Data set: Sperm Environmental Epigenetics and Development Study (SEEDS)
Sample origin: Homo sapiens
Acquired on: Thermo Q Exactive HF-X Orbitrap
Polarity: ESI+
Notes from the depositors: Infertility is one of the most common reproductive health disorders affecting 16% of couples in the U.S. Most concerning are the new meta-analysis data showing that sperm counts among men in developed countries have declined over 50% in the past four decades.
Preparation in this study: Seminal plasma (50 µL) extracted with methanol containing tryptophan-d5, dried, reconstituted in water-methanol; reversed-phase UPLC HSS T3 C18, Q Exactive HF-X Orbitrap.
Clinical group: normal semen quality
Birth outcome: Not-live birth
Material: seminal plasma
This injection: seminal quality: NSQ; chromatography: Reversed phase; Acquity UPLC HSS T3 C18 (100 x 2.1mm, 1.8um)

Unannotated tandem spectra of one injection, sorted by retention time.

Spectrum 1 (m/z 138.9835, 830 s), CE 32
91.7192 / 100%
51.8587 / 96%

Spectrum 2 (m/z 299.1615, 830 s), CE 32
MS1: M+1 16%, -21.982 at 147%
299.1645 / 100%
255.8609 / 10%
285.0301 / 9%
84.9595 / 7%
253.8516 / 6%
283.0433 / 5%
252.8966 / 5%
270.8164 / 5%
57.9263 / 4%

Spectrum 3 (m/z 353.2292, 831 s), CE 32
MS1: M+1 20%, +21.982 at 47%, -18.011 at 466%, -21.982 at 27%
353.2319 / 100%
339.1343 / 9%
317.2061 / 5%
274.9755 / 4%
80.9478 / 4%
84.9593 / 4%
58.0349 / 3%
162.0143 / 3%

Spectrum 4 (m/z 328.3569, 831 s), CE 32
98.9842 / 100%
174.9925 / 18%
100.1121 / 16%
255.2323 / 13%
272.2960 / 10%
80.9475 / 9%
302.7804 / 9%
176.9881 / 7%
294.9566 / 6%
137.8688 / 6%
84.9603 / 5%
90.0397 / 4%

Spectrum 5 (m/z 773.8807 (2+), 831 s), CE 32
598.8903 / 100%
439.9186 / 40%
916.8446 / 35%
599.8938 / 32%
757.8679 / 31%
584.8994 / 22%
917.8362 / 21%
596.8922 / 18%
435.9225 / 13%
771.8755 / 13%
612.8968 / 11%
405.8735 / 11%
437.9204 / 11%
755.8615 / 9%

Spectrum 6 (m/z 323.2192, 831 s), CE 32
208.8838 / 100%
308.9351 / 68%
218.8671 / 47%
190.8729 / 46%
309.0979 / 41%
72.9372 / 28%
220.8851 / 26%
206.8684 / 24%
80.9478 / 18%
224.8786 / 18%
277.0985 / 17%
202.8730 / 15%
248.8761 / 15%
84.9378 / 14%

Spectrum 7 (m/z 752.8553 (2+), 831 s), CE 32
598.8991 / 100%
439.9169 / 73%
599.8926 / 23%
440.9183 / 21%
552.8494 / 20%
405.8737 / 18%
453.9226 / 16%
297.8127 / 15%
711.8146 / 15%
397.9063 / 14%
738.0924 / 13%
302.7915 / 12%
191.8766 / 12%
417.8258 / 11%

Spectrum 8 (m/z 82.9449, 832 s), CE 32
55.0545 / 100%
56.0498 / 47%
82.9450 / 15%

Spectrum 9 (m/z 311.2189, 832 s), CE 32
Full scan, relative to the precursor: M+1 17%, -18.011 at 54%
311.2191 / 100%
84.9592 / 3%
80.9476 / 3%
225.0431 / 2%
218.8685 / 2%
159.1232 / 2%
208.8842 / 2%
296.9159 / 1%
82.9454 / 1%
190.8754 / 1%
283.0265 / 1%
206.8651 / 1%
241.0318 / 1%

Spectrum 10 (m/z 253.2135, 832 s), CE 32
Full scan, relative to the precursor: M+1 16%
253.2141 / 100%
197.1161 / 3%
84.9598 / 2%
141.0550 / 1%
98.9840 / 1%
175.0061 / 1%
179.1065 / 1%
238.8689 / 1%

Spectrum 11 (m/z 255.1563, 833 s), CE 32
84.9598 / 100%
222.9949 / 53%
213.0101 / 49%
241.0049 / 43%
208.9781 / 41%
194.9992 / 29%
226.9836 / 27%
164.9893 / 24%
255.1578 / 24%
190.9671 / 17%
196.9568 / 13%
57.0700 / 12%
80.9478 / 12%
139.0733 / 12%

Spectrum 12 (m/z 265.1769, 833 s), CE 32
265.1730 / 100%
220.9963 / 27%
202.9869 / 18%
227.9540 / 16%
251.0065 / 15%
84.9595 / 14%
146.9743 / 13%
220.9473 / 12%
96.9377 / 11%
236.9573 / 9%
232.9965 / 9%
190.9857 / 8%
128.9650 / 8%
72.9373 / 8%

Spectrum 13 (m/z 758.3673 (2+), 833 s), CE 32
598.8917 / 100%
439.9145 / 38%
596.8986 / 37%
916.8453 / 31%
599.8922 / 29%
612.9034 / 24%
405.8780 / 16%
453.9259 / 15%
594.8948 / 15%
584.9050 / 14%
435.9203 / 13%
917.8351 / 13%
771.8651 / 13%
437.9239 / 11%

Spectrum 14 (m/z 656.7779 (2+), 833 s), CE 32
286.0685 / 100%
447.1416 / 77%
162.0763 / 75%
448.1253 / 44%
268.0595 / 28%
404.0959 / 23%
164.9269 / 18%
100.9452 / 15%
101.1674 / 15%
109.0267 / 14%
125.0830 / 14%

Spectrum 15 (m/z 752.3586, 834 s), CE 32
80.9482 / 100%
72.9382 / 78%
218.7518 / 73%
251.2047 / 67%

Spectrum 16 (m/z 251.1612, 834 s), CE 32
98.9842 / 100%
173.0114 / 85%
161.0108 / 52%
219.0161 / 36%
251.1600 / 35%
206.9803 / 33%
80.9481 / 28%
99.0805 / 20%
84.9599 / 17%
139.0735 / 17%
191.0199 / 17%
188.9705 / 17%
116.9847 / 16%
219.0571 / 16%

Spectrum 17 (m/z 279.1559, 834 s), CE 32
149.0231 / 100%
235.0096 / 44%
84.9599 / 42%
217.0001 / 35%
232.9252 / 32%
233.0706 / 25%
247.0138 / 24%
208.8827 / 24%
265.0223 / 23%
186.9902 / 18%
80.9477 / 18%
205.0003 / 17%
250.8502 / 17%
250.9362 / 15%

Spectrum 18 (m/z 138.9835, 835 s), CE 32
90.0449 / 100%
88.4535 / 93%

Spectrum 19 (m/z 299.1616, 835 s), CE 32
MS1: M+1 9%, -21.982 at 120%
299.1652 / 100%
285.0324 / 16%
255.8602 / 16%
271.8578 / 12%
84.9593 / 11%
270.8184 / 9%
285.8594 / 9%
254.8539 / 7%
281.0499 / 7%
283.0445 / 7%
221.1893 / 6%
100.9430 / 5%

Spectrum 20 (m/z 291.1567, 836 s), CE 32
249.1853 / 100%
218.8674 / 87%
220.8817 / 40%
208.8840 / 23%
276.9453 / 18%
176.0799 / 16%
202.8748 / 15%
262.8254 / 13%
219.8736 / 13%
84.9370 / 13%
84.9598 / 13%
259.1158 / 12%
190.8744 / 10%
263.8271 / 9%

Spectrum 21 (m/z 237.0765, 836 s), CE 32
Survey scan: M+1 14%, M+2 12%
224.0636 / 100%
99.0801 / 35%
197.9272 / 24%
80.9474 / 23%
208.0697 / 21%
205.9890 / 19%
84.9602 / 16%
224.9611 / 16%
196.9210 / 14%
195.9123 / 14%
149.0594 / 13%
179.9167 / 12%
73.0468 / 12%
225.0444 / 11%

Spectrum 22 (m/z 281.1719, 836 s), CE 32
281.1703 / 100%
165.0905 / 18%
219.1750 / 18%
226.8979 / 12%
180.8897 / 12%
220.9078 / 11%
84.9598 / 11%
238.8943 / 9%
249.1848 / 9%
57.0706 / 9%
99.8608 / 8%
95.0862 / 8%
80.9479 / 8%
59.9641 / 7%

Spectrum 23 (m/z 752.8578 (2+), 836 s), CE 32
598.8903 / 100%
439.9209 / 58%
599.8872 / 27%
302.8037 / 15%
814.8100 / 13%
295.8006 / 13%
440.9225 / 11%
596.8842 / 11%
552.8514 / 11%
427.6502 / 10%
307.5187 / 10%
307.5967 / 9%

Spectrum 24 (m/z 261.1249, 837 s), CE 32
261.1284 / 100%
135.0132 / 3%
153.0234 / 2%
84.9595 / 2%
247.0509 / 2%
233.1091 / 1%
201.0456 / 1%
205.0834 / 1%
220.8807 / 1%
214.9216 / 1%
215.0969 / 1%
214.9636 / 1%
116.9851 / 1%
169.9261 / 1%

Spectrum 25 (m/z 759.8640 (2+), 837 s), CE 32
598.8913 / 100%
439.9147 / 39%
599.8935 / 30%
757.8654 / 26%
596.8994 / 17%
453.9288 / 13%
405.8737 / 13%
435.9234 / 12%
584.8967 / 12%
597.8956 / 9%
600.8979 / 9%
612.8977 / 8%
291.8079 / 8%
920.8510 / 8%

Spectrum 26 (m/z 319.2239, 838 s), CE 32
220.8840 / 100%
218.8689 / 74%
202.8731 / 63%
304.9381 / 27%
219.8745 / 18%
203.8796 / 17%
84.9374 / 16%
201.8665 / 14%
67.9352 / 13%
51.9403 / 13%
234.9005 / 12%
230.8669 / 11%
102.9487 / 10%
216.8917 / 10%

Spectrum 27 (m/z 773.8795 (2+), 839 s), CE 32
598.8885 / 100%
439.9141 / 42%
599.8962 / 37%
916.8412 / 32%
757.8735 / 27%
584.9080 / 23%
758.8597 / 17%
917.8348 / 16%
612.8884 / 16%
596.8930 / 14%
771.8647 / 13%
435.9175 / 12%
453.9262 / 11%
600.8948 / 11%

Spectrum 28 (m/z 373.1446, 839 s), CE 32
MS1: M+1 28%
345.1154 / 100%
363.1236 / 39%
327.1084 / 14%
80.9478 / 12%
211.9468 / 11%
271.0405 / 10%

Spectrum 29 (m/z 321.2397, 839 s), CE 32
222.8816 / 100%
229.1121 / 97%
247.1229 / 87%
306.9452 / 81%
233.0699 / 64%
276.0973 / 60%
303.2288 / 55%
80.9469 / 55%
220.8631 / 54%
208.8887 / 50%
79.0140 / 50%
55.9348 / 47%
235.9501 / 45%

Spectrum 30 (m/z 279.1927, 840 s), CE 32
149.0233 / 100%
279.1941 / 41%
84.9600 / 7%
235.0121 / 7%
217.0004 / 6%
167.0334 / 5%
265.0225 / 5%
71.0855 / 5%
232.9255 / 4%
247.0131 / 4%
186.9899 / 3%
208.8823 / 3%
250.8521 / 3%
233.0645 / 3%

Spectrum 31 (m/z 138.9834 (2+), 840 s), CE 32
75.2808 / 100%
183.6172 / 96%

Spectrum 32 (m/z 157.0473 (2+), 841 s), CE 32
124.9286 / 100%
92.9017 / 60%
142.9390 / 49%
104.9480 / 26%
92.9494 / 15%
122.9144 / 14%
106.9642 / 13%
110.9138 / 7%
115.0146 / 7%
110.9566 / 7%
108.9416 / 6%
88.9529 / 5%
84.9596 / 5%
140.9841 / 4%

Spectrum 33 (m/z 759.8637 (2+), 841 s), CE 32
598.8907 / 100%
439.9155 / 41%
599.8915 / 36%
757.8674 / 24%
405.8738 / 12%
453.9268 / 12%
435.9198 / 11%
440.9149 / 10%
584.9086 / 10%
600.8840 / 10%
612.8917 / 9%
596.9036 / 9%
397.9058 / 8%
920.8334 / 8%

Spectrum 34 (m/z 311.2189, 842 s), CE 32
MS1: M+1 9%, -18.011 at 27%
311.2189 / 100%
225.0408 / 3%
80.9481 / 2%
84.9593 / 2%
218.8674 / 2%
82.9446 / 2%
296.9158 / 2%
284.8837 / 2%
81.0700 / 2%
99.0811 / 1%
208.8843 / 1%
264.8806 / 1%
107.0507 / 1%
53.0110 / 1%

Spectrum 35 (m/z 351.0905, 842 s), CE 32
351.0915 / 100%
322.9565 / 49%
218.8691 / 48%
304.9412 / 37%
220.8841 / 35%
202.8733 / 34%
274.9794 / 17%
84.9592 / 10%
336.9293 / 9%
84.9373 / 7%
203.8780 / 7%
272.9823 / 7%
258.8620 / 7%
286.9303 / 6%

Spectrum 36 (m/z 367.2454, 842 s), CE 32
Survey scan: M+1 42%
367.2475 / 100%
80.9479 / 8%
335.2231 / 5%
338.9300 / 5%
302.7641 / 4%
238.1523 / 3%
301.7068 / 3%
291.2390 / 3%

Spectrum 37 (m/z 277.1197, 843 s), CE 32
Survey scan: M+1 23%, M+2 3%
235.1691 / 100%
277.1172 / 75%
208.8830 / 22%
72.9372 / 13%
179.1069 / 12%
84.9601 / 11%
57.0700 / 10%
190.8718 / 8%
262.9291 / 8%
236.8775 / 6%
248.9289 / 5%
206.8653 / 5%
230.9192 / 5%
218.8678 / 4%

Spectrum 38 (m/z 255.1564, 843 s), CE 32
84.9597 / 100%
222.9938 / 56%
213.0100 / 50%
208.9783 / 46%
241.0045 / 45%
226.9830 / 31%
194.9992 / 31%
164.9888 / 26%
191.0838 / 19%
190.9689 / 16%
196.9570 / 14%
182.9989 / 14%
240.9384 / 12%
139.0728 / 12%

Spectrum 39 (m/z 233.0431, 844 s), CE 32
201.0447 / 100%
173.0486 / 78%
155.0380 / 26%
219.0267 / 23%
84.9596 / 19%
191.0582 / 15%
205.0106 / 12%
100.9913 / 9%
189.0154 / 9%
99.0805 / 9%
219.0596 / 8%
183.0343 / 6%
56.9651 / 5%
171.0061 / 4%

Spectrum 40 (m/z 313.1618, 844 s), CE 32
299.0619 / 100%
313.1584 / 62%
91.0543 / 35%
281.0522 / 25%
149.0225 / 19%
283.0311 / 13%
297.0474 / 10%
296.9532 / 9%
202.8747 / 8%
277.0955 / 6%
265.0201 / 6%
80.9479 / 5%
220.8810 / 5%
149.0000 / 4%

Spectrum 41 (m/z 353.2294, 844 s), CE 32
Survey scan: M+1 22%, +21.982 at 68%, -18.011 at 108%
353.2269 / 100%
80.9474 / 7%
274.9803 / 6%
146.9093 / 4%

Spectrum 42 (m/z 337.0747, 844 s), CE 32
337.0761 / 100%
218.8671 / 13%
220.8849 / 9%
202.8750 / 7%
308.9686 / 6%
208.8845 / 5%
290.9606 / 4%
322.9164 / 4%
209.1133 / 3%
308.8968 / 3%
258.8617 / 3%
201.8642 / 3%
242.9015 / 2%
84.9601 / 2%

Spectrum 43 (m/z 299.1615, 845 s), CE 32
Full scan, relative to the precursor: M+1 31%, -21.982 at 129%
299.1656 / 100%
285.0313 / 14%
283.0469 / 9%
255.8626 / 9%
270.8169 / 7%
285.8632 / 7%
84.9601 / 7%
253.8493 / 6%
281.0533 / 6%
272.8621 / 5%
273.8707 / 4%
80.9482 / 4%

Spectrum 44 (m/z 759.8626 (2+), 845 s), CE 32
598.8908 / 100%
439.9157 / 44%
599.8922 / 39%
757.8636 / 24%
600.8854 / 13%
405.8744 / 13%
453.9240 / 10%
440.9124 / 10%
397.8990 / 10%
920.8293 / 10%
584.9102 / 9%
435.9202 / 9%
612.8871 / 8%
596.8902 / 7%

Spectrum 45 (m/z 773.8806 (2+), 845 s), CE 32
598.8892 / 100%
439.9176 / 47%
757.8661 / 38%
916.8363 / 38%
599.8897 / 32%
584.9023 / 26%
596.8986 / 20%
612.8971 / 20%
917.8365 / 17%
405.8750 / 16%
758.8582 / 15%
437.9203 / 15%
453.9213 / 14%
771.8739 / 13%

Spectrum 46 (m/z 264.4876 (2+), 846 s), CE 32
227.4505 / 100%
234.4609 / 47%
236.4567 / 40%
220.9962 / 33%
220.4460 / 30%
227.9543 / 27%
202.9854 / 23%
84.9598 / 21%
243.4652 / 19%
208.8841 / 18%
251.0061 / 17%
146.9750 / 16%
236.9568 / 15%
289.9172 / 15%

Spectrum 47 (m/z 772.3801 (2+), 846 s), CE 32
598.8945 / 100%
596.8951 / 41%
439.9159 / 39%
757.8653 / 37%
599.8874 / 31%
755.8953 / 25%
435.9150 / 21%
584.9039 / 20%
405.8762 / 19%
758.8309 / 19%
743.8801 / 18%
437.9129 / 17%
915.8653 / 16%
916.8241 / 14%

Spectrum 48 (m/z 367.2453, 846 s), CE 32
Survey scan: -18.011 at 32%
367.2502 / 100%
80.9478 / 11%
335.2144 / 10%
338.9412 / 6%
82.9450 / 6%

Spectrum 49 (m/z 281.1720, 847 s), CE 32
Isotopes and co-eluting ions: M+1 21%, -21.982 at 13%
281.1690 / 100%
165.0921 / 7%
208.8846 / 7%
80.9476 / 7%
84.9593 / 6%
57.0703 / 4%
202.8959 / 4%
226.8904 / 4%
95.0851 / 4%
180.8876 / 4%
82.9448 / 4%
109.1015 / 3%

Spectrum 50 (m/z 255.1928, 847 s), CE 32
84.9598 / 100%
255.1952 / 64%
222.9949 / 50%
213.0111 / 47%
241.0043 / 44%
208.9789 / 42%
226.9831 / 28%
194.9996 / 25%
164.9886 / 22%
190.9689 / 17%
196.9564 / 16%
139.0726 / 14%
240.9375 / 13%
80.9478 / 12%

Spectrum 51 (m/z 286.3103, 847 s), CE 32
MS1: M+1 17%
286.3114 / 100%
84.9596 / 22%
220.8843 / 12%
258.8839 / 12%
99.0440 / 12%
268.2616 / 10%
240.8711 / 9%
271.8836 / 7%
80.9479 / 6%
257.8832 / 6%
222.8580 / 4%
196.8952 / 4%
146.9421 / 4%
50.9099 / 4%

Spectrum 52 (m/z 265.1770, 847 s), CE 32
223.1333 / 100%
220.9951 / 19%
227.9515 / 17%
251.0087 / 14%
202.9857 / 13%
146.9744 / 13%
84.9594 / 11%
234.9591 / 11%
72.9369 / 10%
232.9350 / 9%
96.9374 / 9%
232.9971 / 8%
206.8679 / 8%
236.9528 / 8%

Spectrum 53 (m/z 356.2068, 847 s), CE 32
356.2054 / 100%
86.0959 / 22%
162.1135 / 10%
134.1174 / 8%
58.0655 / 8%
100.1115 / 7%
86.9883 / 6%
161.9524 / 6%

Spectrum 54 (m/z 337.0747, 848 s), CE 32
195.0991 / 100%
218.8680 / 29%
220.8824 / 18%
202.8733 / 15%
208.8827 / 11%
308.9692 / 11%
290.9609 / 9%
195.0587 / 7%
322.9218 / 7%
258.8632 / 7%
209.1137 / 6%
195.1385 / 6%
308.8929 / 6%

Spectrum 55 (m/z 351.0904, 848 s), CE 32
351.0908 / 100%
322.9562 / 45%
202.8731 / 36%
220.8826 / 32%
304.9422 / 32%
218.8674 / 31%
274.9798 / 10%
333.1837 / 7%
80.9481 / 7%
234.9002 / 6%
201.8641 / 6%
336.9341 / 6%
230.8669 / 5%
84.9603 / 5%

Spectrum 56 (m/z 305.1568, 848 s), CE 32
305.1571 / 100%
220.8837 / 58%
218.8682 / 47%
202.8735 / 31%
290.9619 / 16%
201.8647 / 15%
67.9347 / 13%
219.8756 / 12%
234.9012 / 10%
203.8800 / 9%
276.8539 / 8%
51.9405 / 7%
242.9064 / 7%
216.8905 / 5%

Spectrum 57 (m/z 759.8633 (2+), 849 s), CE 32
598.8907 / 100%
439.9156 / 44%
599.8929 / 36%
757.8657 / 25%
600.8876 / 13%
453.9303 / 13%
435.9219 / 12%
405.8770 / 12%
584.9088 / 11%
440.9187 / 10%
397.9099 / 9%
612.8833 / 8%
596.9072 / 8%
920.8263 / 8%

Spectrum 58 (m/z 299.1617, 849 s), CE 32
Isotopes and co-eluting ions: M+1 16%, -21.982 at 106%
283.0496 / 100%
255.8615 / 92%
270.8185 / 86%
282.2807 / 83%
285.0296 / 81%
84.9596 / 78%
254.8574 / 65%
271.8607 / 57%
95.0857 / 54%
278.2011 / 47%
253.8524 / 46%
271.9232 / 41%
224.0490 / 39%

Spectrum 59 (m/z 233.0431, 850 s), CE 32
201.0448 / 100%
173.0486 / 77%
155.0380 / 25%
219.0262 / 22%
84.9597 / 21%
191.0587 / 17%
205.0102 / 12%
100.9911 / 11%
99.0810 / 9%
219.0595 / 9%
189.0174 / 8%
183.0328 / 7%
186.9998 / 6%
56.9650 / 6%

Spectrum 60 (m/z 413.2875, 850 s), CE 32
301.1415 / 100%
171.0044 / 25%
381.2954 / 24%
189.0164 / 19%
80.9480 / 18%
91.0541 / 13%
219.1552 / 12%
